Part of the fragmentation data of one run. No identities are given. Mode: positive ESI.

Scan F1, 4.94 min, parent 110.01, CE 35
++++ (>70%) at m/z 89.62.
++ (10-30%) at m/z 98.48.
+ (<10%) at m/z 66.04.

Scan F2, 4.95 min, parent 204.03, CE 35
++++ (>70%) at m/z 163.03.
++ (10-30%) at m/z 181.03.
+ (<10%) at m/z 157.97; 160.15; 176.17; 183.33; 186.08; 187.10; 192.17.

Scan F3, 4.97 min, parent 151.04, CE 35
++++ (>70%) at m/z 110.01.
++ (10-30%) at m/z 111.13.
+ (<10%) at m/z 89.08; 104.06; 105.88; 107.09; 108.07; 109.07; 127.96; 129.14; 131.95; 133.06; 134.05; 141.29; 142.26.

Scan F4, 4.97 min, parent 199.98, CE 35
++++ (>70%) at m/z 158.97.
+ (<10%) at m/z 74.14; 100.13; 176.90; 179.15; 182.19; 187.96.

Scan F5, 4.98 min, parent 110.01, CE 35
++++ (>70%) at m/z 89.66.
++ (10-30%) at m/z 98.46.
+ (<10%) at m/z 66.02.

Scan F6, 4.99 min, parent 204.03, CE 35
++++ (>70%) at m/z 163.00.
++ (10-30%) at m/z 180.99.
+ (<10%) at m/z 157.99; 160.31; 176.18; 183.18; 185.98; 186.99.

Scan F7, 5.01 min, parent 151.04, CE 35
++++ (>70%) at m/z 109.98.
++ (10-30%) at m/z 111.03.
+ (<10%) at m/z 89.06; 104.06; 106.00; 107.09; 108.09; 127.97; 128.96; 129.83; 130.84; 132.00; 133.06; 134.07; 140.91.

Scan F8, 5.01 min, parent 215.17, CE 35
++++ (>70%) at m/z 197.19.
+++ (30-70%) at m/z 145.17.
++ (10-30%) at m/z 125.18; 127.17; 143.12.
+ (<10%) at m/z 73.09; 129.20; 171.19; 198.26.

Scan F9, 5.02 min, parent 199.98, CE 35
++++ (>70%) at m/z 158.97.
+ (<10%) at m/z 74.11; 100.12; 176.91; 179.02; 182.22; 188.05.

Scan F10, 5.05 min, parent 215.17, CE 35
++++ (>70%) at m/z 197.18.
+++ (30-70%) at m/z 145.13; 196.17.
++ (10-30%) at m/z 125.11; 127.20; 142.21; 143.13; 144.15; 172.99; 198.15.
+ (<10%) at m/z 73.15; 124.11; 126.24; 128.16; 146.19; 158.14; 171.17; 172.31; 174.09; 175.02; 185.20; 193.20.

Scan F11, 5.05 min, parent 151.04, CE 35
++++ (>70%) at m/z 110.01.
+ (<10%) at m/z 89.08; 105.13; 107.13; 123.17; 128.01; 130.45; 133.04.

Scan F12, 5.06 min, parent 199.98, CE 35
++++ (>70%) at m/z 159.02.
+ (<10%) at m/z 74.18; 100.09; 176.99; 179.09; 182.15.

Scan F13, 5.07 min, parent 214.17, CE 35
++++ (>70%) at m/z 196.20.
+++ (30-70%) at m/z 144.14; 197.24.
++ (10-30%) at m/z 124.00; 125.06; 126.19; 127.11; 142.23; 145.17; 158.08; 172.99.
+ (<10%) at m/z 72.17; 73.17; 88.34; 128.17; 141.59; 143.26; 170.25; 171.23; 178.83; 191.06; 193.60.

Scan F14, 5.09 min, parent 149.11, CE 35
++++ (>70%) at m/z 131.11.
++ (10-30%) at m/z 130.29.
+ (<10%) at m/z 85.19; 109.07; 132.09; 133.07.

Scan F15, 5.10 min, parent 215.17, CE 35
++++ (>70%) at m/z 197.15.
+++ (30-70%) at m/z 143.13; 145.12.
++ (10-30%) at m/z 125.10; 127.03.
+ (<10%) at m/z 73.06; 171.17; 198.22.

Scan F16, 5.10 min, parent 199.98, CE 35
++++ (>70%) at m/z 159.01.
+ (<10%) at m/z 74.13; 100.07; 176.83; 179.03; 182.13.

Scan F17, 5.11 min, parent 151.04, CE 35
++++ (>70%) at m/z 110.01.
++ (10-30%) at m/z 133.04.
+ (<10%) at m/z 89.09; 104.99; 107.09; 109.36; 123.03; 128.01; 130.21; 134.00; 135.06.

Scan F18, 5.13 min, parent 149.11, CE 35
++++ (>70%) at m/z 131.15.
+ (<10%) at m/z 85.15; 130.10; 132.10; 133.02.

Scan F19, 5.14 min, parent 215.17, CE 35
++++ (>70%) at m/z 197.18.
+++ (30-70%) at m/z 143.16; 145.17.
++ (10-30%) at m/z 125.07; 127.12.
+ (<10%) at m/z 73.12; 111.13; 129.19; 159.12; 171.18; 174.07; 185.18; 198.23.

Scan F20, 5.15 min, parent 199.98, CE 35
++++ (>70%) at m/z 158.97.
+ (<10%) at m/z 74.09; 100.14; 176.87; 179.15.

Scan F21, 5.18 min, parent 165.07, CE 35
++++ (>70%) at m/z 103.10.
+ (<10%) at m/z 75.09; 137.11; 147.01.

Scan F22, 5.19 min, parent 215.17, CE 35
++++ (>70%) at m/z 197.14.
+++ (30-70%) at m/z 143.10; 145.17.
++ (10-30%) at m/z 125.18; 127.09.
+ (<10%) at m/z 73.11; 129.16; 159.24; 171.12; 174.06; 185.24; 194.69; 198.20.

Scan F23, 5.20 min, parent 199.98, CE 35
++++ (>70%) at m/z 158.93.
+ (<10%) at m/z 74.09; 100.11; 176.86; 179.06.

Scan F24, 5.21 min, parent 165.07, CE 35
++++ (>70%) at m/z 103.05.
++ (10-30%) at m/z 102.14.
+ (<10%) at m/z 104.04; 145.95; 146.98.

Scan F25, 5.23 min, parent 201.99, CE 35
++++ (>70%) at m/z 130.05.
+ (<10%) at m/z 140.07; 148.14; 156.16; 158.14; 160.30; 160.99; 184.07.

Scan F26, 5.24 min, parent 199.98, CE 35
++++ (>70%) at m/z 158.98.
+ (<10%) at m/z 74.16; 75.08; 100.04; 114.96; 176.90; 179.14; 182.05.

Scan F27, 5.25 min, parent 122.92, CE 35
++++ (>70%) at m/z 95.13; 102.93; 105.07; 113.85.
+++ (30-70%) at m/z 82.24; 96.09; 104.02.
++ (10-30%) at m/z 79.22; 98.14; 99.24; 106.02; 115.11.

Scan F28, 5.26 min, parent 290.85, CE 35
++++ (>70%) at m/z 206.84.
+ (<10%) at m/z 123.10.

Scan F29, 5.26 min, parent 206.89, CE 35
++++ (>70%) at m/z 122.99.

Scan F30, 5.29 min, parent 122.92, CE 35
++++ (>70%) at m/z 81.09; 113.94.
+++ (30-70%) at m/z 57.32; 82.78; 99.86.
++ (10-30%) at m/z 79.14.

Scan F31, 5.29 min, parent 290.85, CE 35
++++ (>70%) at m/z 206.82.
+ (<10%) at m/z 122.98.

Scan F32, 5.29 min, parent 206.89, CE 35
++++ (>70%) at m/z 122.94.

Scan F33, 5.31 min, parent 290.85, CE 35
++++ (>70%) at m/z 207.00.
+ (<10%) at m/z 123.04; 207.92.

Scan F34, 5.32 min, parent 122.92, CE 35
++++ (>70%) at m/z 95.14.
+++ (30-70%) at m/z 81.05; 114.17.
+ (<10%) at m/z 82.30.

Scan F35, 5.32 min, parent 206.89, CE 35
++++ (>70%) at m/z 122.99.

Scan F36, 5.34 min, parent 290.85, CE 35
++++ (>70%) at m/z 206.86.
+ (<10%) at m/z 123.00; 207.91.

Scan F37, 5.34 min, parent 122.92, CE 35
++++ (>70%) at m/z 105.62; 113.97.
+++ (30-70%) at m/z 79.01; 96.01.

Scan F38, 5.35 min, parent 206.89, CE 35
++++ (>70%) at m/z 122.96.

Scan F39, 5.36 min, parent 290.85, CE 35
++++ (>70%) at m/z 206.88.
+ (<10%) at m/z 122.97; 207.99.

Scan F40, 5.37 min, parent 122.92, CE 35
++++ (>70%) at m/z 79.05.

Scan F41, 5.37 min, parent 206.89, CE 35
++++ (>70%) at m/z 122.90.

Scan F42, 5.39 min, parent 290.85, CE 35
++++ (>70%) at m/z 206.85.
+ (<10%) at m/z 122.97; 207.99.

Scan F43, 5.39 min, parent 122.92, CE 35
++++ (>70%) at m/z 114.02.

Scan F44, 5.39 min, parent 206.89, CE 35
++++ (>70%) at m/z 122.92.

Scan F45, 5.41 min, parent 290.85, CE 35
++++ (>70%) at m/z 206.87.
+ (<10%) at m/z 123.06; 207.99.

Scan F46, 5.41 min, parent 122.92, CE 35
++++ (>70%) at m/z 113.91.

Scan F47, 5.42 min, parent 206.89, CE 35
++++ (>70%) at m/z 123.04.

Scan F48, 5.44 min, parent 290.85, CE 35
++++ (>70%) at m/z 206.90.
+ (<10%) at m/z 123.03; 208.02.

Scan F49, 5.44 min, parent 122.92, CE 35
++++ (>70%) at m/z 114.02.
+++ (30-70%) at m/z 95.07.
++ (10-30%) at m/z 78.96.

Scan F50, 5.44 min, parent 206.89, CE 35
++++ (>70%) at m/z 123.02.

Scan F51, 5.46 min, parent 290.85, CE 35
++++ (>70%) at m/z 206.86.
+ (<10%) at m/z 123.01; 187.23; 207.87.

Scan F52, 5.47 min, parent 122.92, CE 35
++++ (>70%) at m/z 81.84; 95.31.
+++ (30-70%) at m/z 114.15.

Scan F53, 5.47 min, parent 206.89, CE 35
++++ (>70%) at m/z 123.00.

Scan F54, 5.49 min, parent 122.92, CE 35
++++ (>70%) at m/z 81.14; 95.22.
+++ (30-70%) at m/z 86.24; 102.63; 104.38; 105.13; 114.06.
++ (10-30%) at m/z 56.99; 83.22; 106.12; 107.62; 108.67.
+ (<10%) at m/z 73.03; 85.13; 98.06.

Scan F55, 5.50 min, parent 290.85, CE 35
++++ (>70%) at m/z 206.88.
+ (<10%) at m/z 123.06.

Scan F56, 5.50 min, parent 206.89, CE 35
++++ (>70%) at m/z 122.97.

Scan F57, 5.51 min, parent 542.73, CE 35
++++ (>70%) at m/z 458.60.
++ (10-30%) at m/z 457.89.
+ (<10%) at m/z 290.93; 374.07; 374.74.

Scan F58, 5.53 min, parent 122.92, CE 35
++++ (>70%) at m/z 81.03; 113.98.
+++ (30-70%) at m/z 95.20; 104.06; 107.58; 108.20.
++ (10-30%) at m/z 67.24; 81.96; 94.09; 106.21; 109.07; 114.84.
+ (<10%) at m/z 55.89; 57.18; 73.23; 83.23; 88.12; 93.05; 96.09; 98.79; 103.14; 104.84.

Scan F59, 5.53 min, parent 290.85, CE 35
++++ (>70%) at m/z 206.90.
+ (<10%) at m/z 123.02; 187.25; 188.30; 272.18.

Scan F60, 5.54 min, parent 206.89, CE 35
++++ (>70%) at m/z 122.92.
+ (<10%) at m/z 115.15; 116.20; 160.11; 176.98; 188.10; 189.12.

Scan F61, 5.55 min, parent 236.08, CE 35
++++ (>70%) at m/z 149.04.
+++ (30-70%) at m/z 86.07; 192.09.
++ (10-30%) at m/z 176.95.
+ (<10%) at m/z 87.14; 123.03; 133.10; 152.09; 166.16; 175.90; 179.20; 190.01; 194.95; 217.55; 218.18; 220.98.

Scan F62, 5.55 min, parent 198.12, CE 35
++++ (>70%) at m/z 154.19.
+ (<10%) at m/z 60.20; 95.05.

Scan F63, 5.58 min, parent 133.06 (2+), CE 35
++++ (>70%) at m/z 123.11; 124.13.
+++ (30-70%) at m/z 122.10; 144.11.
++ (10-30%) at m/z 81.11; 113.03; 118.15; 143.05; 235.14.
+ (<10%) at m/z 99.10; 100.07; 101.09; 103.25; 110.12; 111.26; 112.01; 125.19; 126.18; 145.15; 149.22; 221.21; 236.11.

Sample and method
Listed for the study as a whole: Physcomitrium patens, blank sample
Acquired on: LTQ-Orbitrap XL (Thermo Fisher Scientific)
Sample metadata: tissue: gametophore; treatment: 15N treatment; strain: Gransden; organism: Physcomitrium patens
Title: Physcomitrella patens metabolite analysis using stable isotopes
